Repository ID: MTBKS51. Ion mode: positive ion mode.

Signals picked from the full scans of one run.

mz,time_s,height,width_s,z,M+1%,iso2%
420.351,1017,5.0e1,3,-,-,-
377.305,1017,4.8e1,5,-,-,-
731.568,1017,4.1e1,5,-,-,-
595.594,1018,1.3e2,3,-,-,-
599.524,1018,1.2e2,4,-,-,-
514.429,1018,8.7e1,13,-,-,-
706.688,1018,8.5e1,6,-,-,-
411.363,1018,7.5e1,7,-,-,-
430.327,1018,4.2e1,5,-,-,-
584.507,1018,1.6e2,3,-,-,-
760.214,1018,1.1e2,16,-,-,-
488.408,1018,1.1e2,20,-,-,-
666.565,1018,7.7e1,6,-,-,-
568.471,1019,1.2e2,15,-,-,-
718.710,1019,7.0e1,7,-,-,-
643.555,1019,1.3e2,5,-,-,-
449.378,1019,1.2e2,4,-,-,-
638.650,1019,1.2e2,2,-,-,-
543.458,1019,1.2e2,3,-,-,-
696.608,1019,1.1e2,11,-,-,-
746.565,1019,1.0e2,15,-,-,-
705.209,1019,8.1e1,3,-,-,-
649.540,1019,8.0e1,4,-,-,-
651.659,1019,6.5e1,10,-,-,-
478.427,1020,1.4e2,4,-,-,-
617.570,1020,1.3e2,6,-,-,-
658.624,1020,1.1e2,5,-,-,-
713.604,1020,9.9e1,8,-,-,-
730.705,1020,6.5e1,14,-,-,-
689.666,1020,6.1e1,10,-,-,-
338.628,1020,1.1e2,3,-,-,-
211.174,1020,7.0e1,3,-,-,-
791.584,1020,5.1e1,5,-,-,-
544.481,1021,1.4e2,6,-,-,-
489.414,1021,1.2e2,4,-,-,-
406.332,1021,9.8e1,5,-,-,-
226.185,1021,8.9e1,3,-,-,-
250.184,1021,6.5e1,2,-,-,-
175.152,1021,4.8e1,2,-,-,-
495.458,1021,1.5e2,38,-,-,-
683.547,1021,1.2e2,3,-,-,-
553.436,1021,8.5e1,7,-,-,-
499.505,1021,4.2e1,7,-,-,-
500.514,1021,3.9e1,3,-,-,-
654.587,1022,1.5e2,8,-,-,-
509.472,1022,1.5e2,7,-,-,-
712.616,1022,1.3e2,19,-,-,-
439.391,1022,1.2e2,41,-,-,-
515.426,1022,1.2e2,14,-,-,-
407.337,1022,9.6e1,15,-,-,-
709.612,1022,7.9e1,5,-,-,-
679.571,1022,7.2e1,5,-,-,-
920.711,1022,4.4e1,5,-,-,-
664.659,1022,1.5e2,5,-,-,-
587.513,1022,1.5e2,6,-,-,-
481.446,1022,1.3e2,3,-,-,-
312.329,1022,1.2e2,4,-,-,-
595.481,1022,1.1e2,5,-,-,-
517.443,1022,1.1e2,11,-,-,-
499.397,1022,1.1e2,8,-,-,-
436.381,1022,1.1e2,5,-,-,-
727.620,1022,1.0e2,9,-,-,-
509.368,1022,8.6e1,4,-,-,-
609.495,1022,8.0e1,7,-,-,-
695.589,1022,7.9e1,5,-,-,-
711.607,1022,7.9e1,11,-,-,-
458.365,1022,6.4e1,8,-,-,-
349.295,1022,4.5e1,4,-,-,-
599.514,1023,1.5e2,10,-,-,-
527.437,1023,1.5e2,6,-,-,-
513.421,1023,1.2e2,7,-,-,-
468.448,1023,1.2e2,3,-,-,-
740.644,1023,1.1e2,4,-,-,-
536.162,1023,1.1e2,10,-,-,-
652.559,1023,9.3e1,3,-,-,-
460.383,1023,8.2e1,13,-,-,-
472.376,1023,7.3e1,5,-,-,-
788.612,1023,7.0e1,4,-,-,-
367.314,1023,7.0e1,8,-,-,-
779.642,1023,4.8e1,3,-,-,-
699.591,1023,1.4e2,5,-,-,-
690.667,1023,1.4e2,5,-,-,-
379.310,1023,1.3e2,9,-,-,-
335.281,1023,1.2e2,52,-,-,-
597.607,1023,1.1e2,9,-,-,-
471.370,1023,9.1e1,10,-,-,-
417.314,1023,8.6e1,6,-,-,-
368.314,1023,8.1e1,8,-,-,-
718.698,1023,8.0e1,4,-,-,-
653.670,1023,5.2e1,3,-,-,-
449.382,1024,1.6e2,64,-,-,-
545.470,1024,1.5e2,26,-,-,-
476.416,1024,1.5e2,51,-,-,-
692.670,1024,1.4e2,9,-,-,-
641.556,1024,1.3e2,7,-,-,-
712.624,1024,1.3e2,3,-,-,-
497.480,1024,1.2e2,6,-,-,-
405.317,1024,1.2e2,15,-,-,-
415.302,1024,1.1e2,62,-,-,-
380.331,1024,1.0e2,5,-,-,-
682.608,1024,1.0e2,5,-,-,-
669.571,1024,9.2e1,8,-,-,-
417.320,1024,9.1e1,4,-,-,-
421.353,1024,8.5e1,19,-,-,-
513.511,1024,7.2e1,8,-,-,-
412.383,1024,6.3e1,14,-,-,-
368.320,1024,5.5e1,5,-,-,-
416.314,1024,4.4e1,3,-,-,-
505.442,1024,1.6e2,21,-,-,-
490.431,1024,1.6e2,10,-,-,-
464.419,1024,1.6e2,5,-,-,-
465.411,1024,1.5e2,10,-,-,-
585.491,1024,1.5e2,8,-,-,-
491.423,1024,1.5e2,6,-,-,-
461.377,1024,1.5e2,7,-,-,-
477.412,1024,1.4e2,13,-,-,-
459.352,1024,1.3e2,17,-,-,-
645.601,1024,1.1e2,3,-,-,-
422.367,1024,9.2e1,8,-,-,-
403.304,1024,8.6e1,6,-,-,-
639.657,1024,8.6e1,6,-,-,-
420.350,1024,8.3e1,6,-,-,-
610.187,1024,7.9e1,11,-,-,-
689.665,1024,7.6e1,2,-,-,-
457.358,1024,7.3e1,6,-,-,-
570.599,1024,6.8e1,5,-,-,-
792.625,1024,5.9e1,4,-,-,-
746.737,1024,4.0e1,7,-,-,-
567.565,1025,1.6e2,10,-,-,-
690.678,1025,1.4e2,16,-,-,-
637.639,1025,1.0e2,14,-,-,-
611.510,1025,9.3e1,6,-,-,-
611.622,1025,8.5e1,5,-,-,-
721.597,1025,7.1e1,4,-,-,-
382.333,1025,6.2e1,14,-,-,-
398.371,1025,5.6e1,4,-,-,-
453.410,1025,1.2e2,5,-,-,-
638.529,1025,1.2e2,3,-,-,-
569.582,1025,1.1e2,17,-,-,-
470.468,1025,8.8e1,10,-,-,-
456.441,1025,8.4e1,4,-,-,-
738.651,1025,7.4e1,6,-,-,-
542.565,1025,5.5e1,6,-,-,-
613.525,1026,1.6e2,4,-,-,-
498.495,1026,1.3e2,7,-,-,-
513.414,1026,1.2e2,21,-,-,-
685.593,1026,1.2e2,7,-,-,-
623.627,1026,1.1e2,6,-,-,-
413.280,1026,6.4e1,7,-,-,-
707.490,1026,6.1e1,8,-,-,-
528.547,1026,5.9e1,13,-,-,-
639.669,1026,5.3e1,6,-,-,-
514.537,1026,5.1e1,3,-,-,-
450.399,1026,1.3e2,24,-,-,-
102.093,1026,7.0e1,14,-,-,-
545.476,1027,1.4e2,10,-,-,-
631.585,1027,1.3e2,4,-,-,-
379.306,1027,1.2e2,34,-,-,-
434.370,1027,8.1e1,14,-,-,-
397.339,1027,7.9e1,5,-,-,-
430.333,1027,4.8e1,5,-,-,-
385.287,1027,3.8e1,4,-,-,-
635.610,1027,1.6e2,11,-,-,-
515.419,1027,1.2e2,13,-,-,-
405.322,1027,1.1e2,9,-,-,-
541.546,1027,9.8e1,14,-,-,-
426.400,1027,9.3e1,5,-,-,-
483.468,1027,8.2e1,4,-,-,-
752.669,1027,6.9e1,4,-,-,-
313.240,1027,6.3e1,9,-,-,-
444.346,1027,5.9e1,6,-,-,-
500.512,1027,5.6e1,7,-,-,-
499.504,1027,5.3e1,6,-,-,-
442.437,1027,5.1e1,4,-,-,-
598.520,1028,1.6e2,7,-,-,-
491.428,1028,1.6e2,14,-,-,-
451.397,1028,1.5e2,20,-,-,-
527.429,1028,1.4e2,13,-,-,-
447.364,1028,1.2e2,11,-,-,-
425.378,1028,1.2e2,24,-,-,-
740.630,1028,1.1e2,3,-,-,-
541.439,1028,9.6e1,7,-,-,-
383.334,1028,8.9e1,22,-,-,-
432.356,1028,5.8e1,13,-,-,-
352.312,1028,5.5e1,5,-,-,-
461.380,1028,1.6e2,43,-,-,-
543.452,1028,1.6e2,11,-,-,-
627.541,1028,1.4e2,7,-,-,-
514.436,1028,1.2e2,6,-,-,-
448.383,1028,1.1e2,43,-,-,-
486.398,1028,9.9e1,21,-,-,-
744.568,1028,7.6e1,3,-,-,-
533.364,1028,6.4e1,7,-,-,-
743.582,1028,5.8e1,5,-,-,-
832.653,1028,5.7e1,5,-,-,-
667.692,1028,4.6e1,3,-,-,-
712.614,1029,1.4e2,4,-,-,-
639.542,1029,1.1e2,3,-,-,-
394.341,1029,1.1e2,7,-,-,-
381.324,1029,1.0e2,26,-,-,-
411.360,1029,9.3e1,22,-,-,-
690.552,1029,8.6e1,5,-,-,-
383.340,1029,8.1e1,7,-,-,-
651.534,1029,7.2e1,8,-,-,-
402.292,1029,5.8e1,4,-,-,-
512.412,1029,1.5e2,26,-,-,-
569.467,1029,1.3e2,18,-,-,-
502.427,1029,1.3e2,22,-,-,-
527.536,1029,7.8e1,14,-,-,-
570.588,1029,7.7e1,19,-,-,-
500.407,1029,7.7e1,4,-,-,-
721.566,1029,7.4e1,4,-,-,-
722.731,1029,4.0e1,4,-,-,-
511.492,1030,1.4e2,18,-,-,-
513.407,1030,1.1e2,4,-,-,-
713.610,1030,1.0e2,4,-,-,-
609.487,1030,8.1e1,6,-,-,-
653.666,1030,7.8e1,5,-,-,-
527.542,1030,6.7e1,5,-,-,-
406.335,1030,6.6e1,5,-,-,-
336.294,1030,5.2e1,10,-,-,-
678.672,1030,1.6e2,16,-,-,-
525.509,1030,1.6e2,25,-,-,-
595.596,1030,1.6e2,11,-,-,-
638.646,1030,1.6e2,18,-,-,-
473.378,1030,1.4e2,9,-,-,-
462.400,1030,1.4e2,57,-,-,-
488.411,1030,1.3e2,14,-,-,-
695.505,1030,1.3e2,6,-,-,-
701.601,1030,1.3e2,2,-,-,-
417.316,1030,1.0e2,8,-,-,-
470.459,1030,9.6e1,8,-,-,-
663.651,1030,9.6e1,11,-,-,-
760.576,1030,6.0e1,4,-,-,-
428.412,1030,4.4e1,7,-,-,-
450.402,1031,1.5e2,40,-,-,-
623.613,1031,1.3e2,4,-,-,-
408.357,1031,9.9e1,7,-,-,-
788.596,1031,6.0e1,7,-,-,-
703.677,1031,6.0e1,5,-,-,-
481.439,1032,1.5e2,12,-,-,-
626.550,1032,1.5e2,11,-,-,-
463.393,1032,1.5e2,4,-,-,-
712.624,1032,1.3e2,6,-,-,-
443.339,1032,1.0e2,3,-,-,-
680.475,1032,9.4e1,6,-,-,-
680.601,1032,7.2e1,3,-,-,-
542.555,1032,6.8e1,4,-,-,-
412.391,1032,6.2e1,12,-,-,-
514.532,1032,5.9e1,3,-,-,-
377.303,1032,5.2e1,5,-,-,-
545.469,1032,1.3e2,5,-,-,-
393.317,1032,1.3e2,26,-,-,-
583.591,1032,1.2e2,28,-,-,-
694.691,1032,1.1e2,10,-,-,-
731.496,1032,1.1e2,6,-,-,-
426.395,1032,8.7e1,3,-,-,-
651.658,1032,8.1e1,4,-,-,-
736.550,1032,7.2e1,3,-,-,-
706.505,1032,4.0e1,4,-,-,-
567.554,1033,1.6e2,6,-,-,-
503.424,1033,1.6e2,28,-,-,-
584.497,1033,1.6e2,4,-,-,-
489.416,1033,1.3e2,7,-,-,-
641.548,1033,1.2e2,4,-,-,-
703.547,1033,1.1e2,6,-,-,-
497.485,1033,9.1e1,3,-,-,-
697.605,1033,8.5e1,7,-,-,-
732.700,1033,7.2e1,4,-,-,-
472.380,1033,7.1e1,18,-,-,-
528.548,1033,6.5e1,9,-,-,-
652.668,1033,1.3e2,7,-,-,-
467.428,1033,1.3e2,25,-,-,-
380.327,1033,1.0e2,9,-,-,-
744.581,1033,8.8e1,6,-,-,-
617.466,1033,7.8e1,3,-,-,-
768.658,1033,7.7e1,4,-,-,-
369.322,1033,5.7e1,13,-,-,-
402.299,1033,4.8e1,3,-,-,-
516.445,1034,1.4e2,36,-,-,-
685.586,1034,1.3e2,2,-,-,-
540.451,1034,1.0e2,3,-,-,-
434.376,1034,8.5e1,4,-,-,-
556.577,1034,7.7e1,28,-,-,-
349.291,1034,5.3e1,18,-,-,-
681.596,1034,4.7e1,5,-,-,-
487.390,1034,1.5e2,8,-,-,-
690.673,1034,1.5e2,13,-,-,-
439.396,1034,1.4e2,33,-,-,-
436.387,1034,1.2e2,35,-,-,-
645.600,1034,1.1e2,5,-,-,-
727.609,1034,7.7e1,3,-,-,-
725.606,1034,7.5e1,6,-,-,-
103.959,1034,4.0e1,11,-,-,-
451.393,1035,1.5e2,6,-,-,-
686.629,1035,1.5e2,5,-,-,-
671.580,1035,1.2e2,10,-,-,-
541.443,1035,1.2e2,3,-,-,-
474.395,1035,1.1e2,36,-,-,-
655.568,1035,1.1e2,5,-,-,-
555.443,1035,1.0e2,3,-,-,-
421.344,1035,9.4e1,5,-,-,-
582.474,1035,8.0e1,6,-,-,-
384.352,1035,5.8e1,9,-,-,-
667.684,1035,5.7e1,4,-,-,-
707.711,1035,4.7e1,5,-,-,-
430.327,1035,4.7e1,4,-,-,-
377.310,1035,4.6e1,6,-,-,-
553.548,1035,1.6e2,5,-,-,-
623.620,1035,1.3e2,11,-,-,-
420.345,1035,1.1e2,13,-,-,-
701.569,1035,1.0e2,6,-,-,-
460.380,1035,9.1e1,5,-,-,-
700.214,1035,9.0e1,8,-,-,-
581.459,1035,6.6e1,7,-,-,-
418.328,1035,6.5e1,8,-,-,-
610.177,1035,5.5e1,6,-,-,-
759.583,1035,4.9e1,4,-,-,-
413.279,1035,4.8e1,6,-,-,-
485.490,1035,4.3e1,4,-,-,-
539.526,1036,1.6e2,4,-,-,-
511.497,1036,1.5e2,8,-,-,-
635.619,1036,1.4e2,8,-,-,-
696.612,1036,1.2e2,4,-,-,-
740.635,1036,1.1e2,7,-,-,-
435.368,1036,9.8e1,27,-,-,-
470.468,1036,8.9e1,5,-,-,-
624.519,1036,8.7e1,5,-,-,-
460.387,1036,8.4e1,8,-,-,-
368.315,1036,6.4e1,6,-,-,-
501.410,1036,1.2e2,22,-,-,-
699.215,1036,1.0e2,7,-,-,-
394.339,1036,9.7e1,5,-,-,-
747.560,1036,8.6e1,7,-,-,-
354.289,1036,6.5e1,9,-,-,-
752.667,1036,5.8e1,4,-,-,-
517.439,1037,1.6e2,5,-,-,-
598.516,1037,1.6e2,3,-,-,-
658.623,1037,1.5e2,12,-,-,-
654.591,1037,1.5e2,7,-,-,-
657.563,1037,1.4e2,8,-,-,-
613.530,1037,1.3e2,4,-,-,-
541.551,1037,8.7e1,11,-,-,-
718.705,1037,8.3e1,4,-,-,-
511.390,1037,7.4e1,5,-,-,-
458.365,1037,6.8e1,5,-,-,-
455.435,1037,6.4e1,2,-,-,-
668.592,1037,1.3e2,7,-,-,-
488.414,1037,1.3e2,12,-,-,-
649.634,1037,1.3e2,18,-,-,-
641.555,1037,1.3e2,4,-,-,-
627.532,1037,1.2e2,4,-,-,-
702.686,1037,9.9e1,4,-,-,-
569.577,1037,8.9e1,8,-,-,-
409.355,1037,8.8e1,19,-,-,-
719.536,1037,6.7e1,5,-,-,-
367.313,1037,6.4e1,9,-,-,-
744.726,1037,5.9e1,7,-,-,-
698.213,1038,1.5e2,9,-,-,-
587.517,1038,1.5e2,4,-,-,-
488.407,1038,1.4e2,3,-,-,-
437.382,1038,1.2e2,27,-,-,-
583.597,1038,1.0e2,13,-,-,-
710.638,1038,8.9e1,8,-,-,-
679.679,1038,8.2e1,6,-,-,-
514.535,1038,7.3e1,2,-,-,-
428.418,1038,5.0e1,3,-,-,-
516.442,1038,1.5e2,13,-,-,-
682.607,1038,1.5e2,8,-,-,-
692.687,1038,1.2e2,6,1,45,-
597.494,1038,1.1e2,8,-,-,-
499.398,1038,1.1e2,18,-,-,-
611.624,1038,1.1e2,16,-,-,-
417.317,1038,1.0e2,10,-,-,-
422.373,1038,9.5e1,5,-,-,-
732.552,1038,6.7e1,5,-,-,-
833.235,1038,6.1e1,23,-,-,-
640.569,1039,1.6e2,5,-,-,-
598.522,1039,1.5e2,10,-,-,-
754.650,1039,1.0e2,6,-,-,-
665.661,1039,9.6e1,3,-,-,-
380.325,1039,8.7e1,10,-,-,-
403.301,1039,6.7e1,15,-,-,-
381.319,1039,6.6e1,5,-,-,-
702.541,1039,1.6e2,29,-,-,-
654.599,1039,1.5e2,5,-,-,-
473.372,1039,1.3e2,7,-,-,-
514.433,1039,1.1e2,12,-,-,-
675.636,1039,1.1e2,6,-,-,-
713.588,1039,1.1e2,6,-,-,-
680.689,1039,9.8e1,3,-,-,-
949.717,1039,6.3e1,6,-,-,-
432.350,1039,5.7e1,5,-,-,-
758.577,1039,5.4e1,5,-,-,-
693.705,1039,4.0e1,2,-,-,-
568.471,1040,1.0e2,6,-,-,-
500.417,1040,9.4e1,5,-,-,-
313.238,1040,7.2e1,20,-,-,-
677.676,1040,7.1e1,9,-,-,-
736.680,1040,6.9e1,4,-,-,-
